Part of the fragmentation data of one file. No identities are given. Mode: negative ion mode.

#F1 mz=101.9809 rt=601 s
100.926=100.00
101.924=64.99

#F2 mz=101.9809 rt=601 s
100.926=100.00
101.924=67.14

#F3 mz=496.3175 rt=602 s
99.926=11.10
100.926=3.67
115.921=5.71
116.929=13.81
117.929=5.26
496.318=100.00

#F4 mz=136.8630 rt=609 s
134.865=100.00
136.863=39.14

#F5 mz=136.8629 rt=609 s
99.926=4.67
136.863=100.00

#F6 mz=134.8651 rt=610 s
132.868=100.00
134.865=73.29

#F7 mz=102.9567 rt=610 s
101.924=100.00

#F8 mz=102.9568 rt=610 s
101.924=100.00

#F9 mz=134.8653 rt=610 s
99.926=5.22
117.918=2.20
134.866=100.00

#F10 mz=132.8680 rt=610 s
115.921=100.00
132.868=56.74

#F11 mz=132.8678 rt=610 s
115.921=100.00
132.868=85.30

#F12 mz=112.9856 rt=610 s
68.995=100.00
112.986=5.00

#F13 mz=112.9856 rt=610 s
68.995=100.00
112.986=4.87

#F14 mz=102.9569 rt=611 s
102.957=100.00

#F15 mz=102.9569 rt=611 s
101.924=100.00

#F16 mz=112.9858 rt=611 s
112.986=100.00

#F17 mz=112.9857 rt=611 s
68.995=100.00
112.986=5.22

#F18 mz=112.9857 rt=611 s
68.996=100.00
112.986=5.47

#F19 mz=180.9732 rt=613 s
68.996=19.87
86.986=20.90
108.991=23.75
112.986=100.00

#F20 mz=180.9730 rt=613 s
180.973=100.00

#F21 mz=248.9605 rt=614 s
248.960=100.00

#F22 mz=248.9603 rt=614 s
112.986=100.00
154.974=15.06

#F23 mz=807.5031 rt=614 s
807.503=100.00

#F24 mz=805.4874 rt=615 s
805.487=100.00

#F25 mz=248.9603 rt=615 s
112.986=100.00
154.974=8.71

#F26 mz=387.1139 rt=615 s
341.108=100.00

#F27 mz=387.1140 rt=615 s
341.109=100.00

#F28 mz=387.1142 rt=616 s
99.926=15.17
100.934=8.86
112.986=40.82
113.926=5.44
115.921=100.00
116.921=11.06
116.928=46.61
117.928=5.24
144.923=19.45
248.960=5.51
316.947=4.41

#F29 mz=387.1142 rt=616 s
341.109=100.00

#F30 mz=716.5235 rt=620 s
716.524=100.00

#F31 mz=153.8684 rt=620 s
61.988=6.70
153.869=100.00

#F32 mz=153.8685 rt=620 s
153.869=100.00

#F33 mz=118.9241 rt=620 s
101.924=4.93
118.925=100.00

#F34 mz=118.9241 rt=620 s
101.924=7.33
118.925=100.00

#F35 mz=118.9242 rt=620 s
101.924=7.98
118.925=100.00

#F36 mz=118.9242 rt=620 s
101.924=5.98
118.925=100.00

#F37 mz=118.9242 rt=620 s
101.924=6.16
118.925=100.00

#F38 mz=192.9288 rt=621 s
90.933=100.00

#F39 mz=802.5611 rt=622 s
802.561=100.00

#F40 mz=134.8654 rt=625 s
134.866=100.00
134.895=37.11

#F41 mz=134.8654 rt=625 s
99.926=1.76
134.866=100.00

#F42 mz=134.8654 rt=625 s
134.866=100.00
134.895=4.34

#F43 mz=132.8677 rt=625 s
124.885=2.35
126.881=40.06
128.878=26.07
130.875=4.00
132.868=100.00

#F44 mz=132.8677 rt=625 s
115.921=4.30
132.868=100.00

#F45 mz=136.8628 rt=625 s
92.920=8.40
108.900=4.72
136.863=100.00

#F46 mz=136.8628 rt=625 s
136.863=100.00
136.891=10.06

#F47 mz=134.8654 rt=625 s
134.866=79.10
134.895=100.00

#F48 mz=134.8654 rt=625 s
134.866=100.00
134.895=5.21

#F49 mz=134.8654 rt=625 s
134.866=100.00
134.894=3.73

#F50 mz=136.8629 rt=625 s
92.920=7.21
108.900=2.40
136.863=100.00

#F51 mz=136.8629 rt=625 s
136.863=100.00
136.891=9.55

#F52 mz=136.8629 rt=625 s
136.863=100.00
136.892=95.36

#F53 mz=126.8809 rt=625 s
82.989=49.41
126.881=100.00

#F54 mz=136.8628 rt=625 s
132.868=94.97
134.865=100.00
136.863=30.03

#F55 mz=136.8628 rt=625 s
92.920=8.87
108.900=3.96
136.863=100.00

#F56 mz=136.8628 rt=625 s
92.920=9.20
108.900=3.56
136.863=100.00

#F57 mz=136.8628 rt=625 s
136.863=100.00
136.891=7.84

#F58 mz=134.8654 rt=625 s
134.866=100.00
134.895=29.59

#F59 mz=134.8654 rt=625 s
134.866=100.00
134.895=83.11

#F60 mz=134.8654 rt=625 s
134.865=100.00
134.895=4.83

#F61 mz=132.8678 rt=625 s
115.921=7.51
132.868=100.00

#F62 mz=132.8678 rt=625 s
115.921=1.33
132.868=100.00

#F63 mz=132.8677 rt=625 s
115.921=12.65
132.868=100.00
